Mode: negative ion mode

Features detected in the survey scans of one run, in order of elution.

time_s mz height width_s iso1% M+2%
691 206.976 2.3e1 5 - -
691 162.987 1.1e1 4 - -
691 245.802 5.1e0 4 - -
691 210.953 4.1e0 4 - -
691 173.927 5.9e0 5 - -
692 102.950 2.9e1 6 - -
692 172.873 1.9e1 5 - -
692 183.016 1.1e1 2 - -
692 101.947 1.0e1 3 - -
692 135.897 1.0e1 4 - -
692 189.856 8.7e0 6 - -
692 405.274 8.1e0 4 - -
692 175.878 4.1e0 4 - -
693 125.929 3.7e1 4 - -
693 559.327 9.5e0 4 - -
693 143.991 8.1e0 8 - -
694 201.861 4.1e0 3 - -
694 206.983 1.8e1 5 - -
695 145.933 2.3e1 12 - -
695 178.982 1.1e1 6 - -
695 216.859 1.6e1 4 - -
696 199.857 1.9e1 6 - -
696 262.863 1.6e1 4 - -
696 136.895 1.1e1 5 - -
696 218.864 7.9e0 2 - -
696 227.802 4.1e0 4 - -
697 173.879 2.3e1 5 - -
697 174.875 1.8e1 4 - -
697 162.982 1.2e1 5 - -
697 200.861 1.8e1 8 - -
697 135.902 8.1e0 4 - -
698 272.790 2.2e1 8 - -
699 118.017 4.1e0 6 - -
699 125.933 3.7e1 14 - -
699 134.898 2.2e1 9 - -
699 405.272 1.1e1 3 - -
700 112.987 1.6e1 3 - -
700 126.936 8.1e0 13 - -
700 172.869 2.1e1 5 - -
700 165.905 6.1e0 6 - -
702 101.938 1.6e1 5 - -
702 125.878 8.6e0 13 - -
702 114.936 1.7e1 7 - -
702 169.884 5.1e0 5 - -
703 126.932 1.1e1 6 - -
703 178.987 9.1e0 4 - -
703 127.940 9.1e0 7 - -
704 297.159 2.4e1 9 - -
704 145.931 1.4e1 5 - -
704 190.930 1.1e1 6 - -
704 135.903 8.1e0 4 - -
704 206.972 2.0e1 9 - -
704 134.992 1.1e1 8 - -
705 146.938 2.3e1 7 - -
705 123.906 4.1e0 7 - -
706 103.924 1.3e1 7 - -
706 127.940 9.1e0 7 - -
706 272.799 1.8e1 4 - -
706 200.865 1.7e1 7 - -
707 102.952 2.8e1 4 - -
707 129.935 4.1e0 5 - -
708 141.928 5.1e0 4 - -
709 103.922 1.0e1 6 - -
709 198.872 7.9e0 6 - -
709 486.292 7.1e0 6 - -
709 270.873 5.1e0 4 - -
710 118.995 1.1e1 6 - -
710 653.403 1.0e1 4 - -
710 104.932 6.0e0 4 - -
710 135.898 5.1e0 5 - -
711 505.264 5.1e1 9 - -
712 114.934 2.2e1 4 - -
713 126.931 1.2e1 3 - -
713 162.988 1.8e1 5 - -
713 145.935 1.6e1 5 - -
714 297.154 1.1e1 3 - -
714 199.857 2.2e1 14 - -
714 136.894 1.1e1 6 - -
714 112.987 1.0e1 9 - -
714 190.924 7.1e0 4 - -
715 146.944 2.2e1 5 - -
715 172.867 1.8e1 9 - -
715 206.977 2.2e1 10 - -
715 113.925 7.1e0 5 - -
716 173.875 1.9e1 11 - -
716 197.869 1.2e1 4 - -
716 183.021 9.1e0 4 - -
716 134.897 2.4e1 9 - -
716 216.859 2.0e1 8 - -
716 368.971 7.1e0 4 - -
716 125.875 5.1e0 8 - -
717 485.294 2.3e1 5 - -
717 135.905 6.7e0 6 - -
717 216.865 1.4e1 4 - -
717 128.930 5.7e0 3 - -
718 114.939 2.4e1 18 - -
718 134.988 9.1e0 5 - -
718 123.908 4.7e0 4 - -
718 187.854 1.1e1 3 - -
718 273.800 1.0e1 3 - -
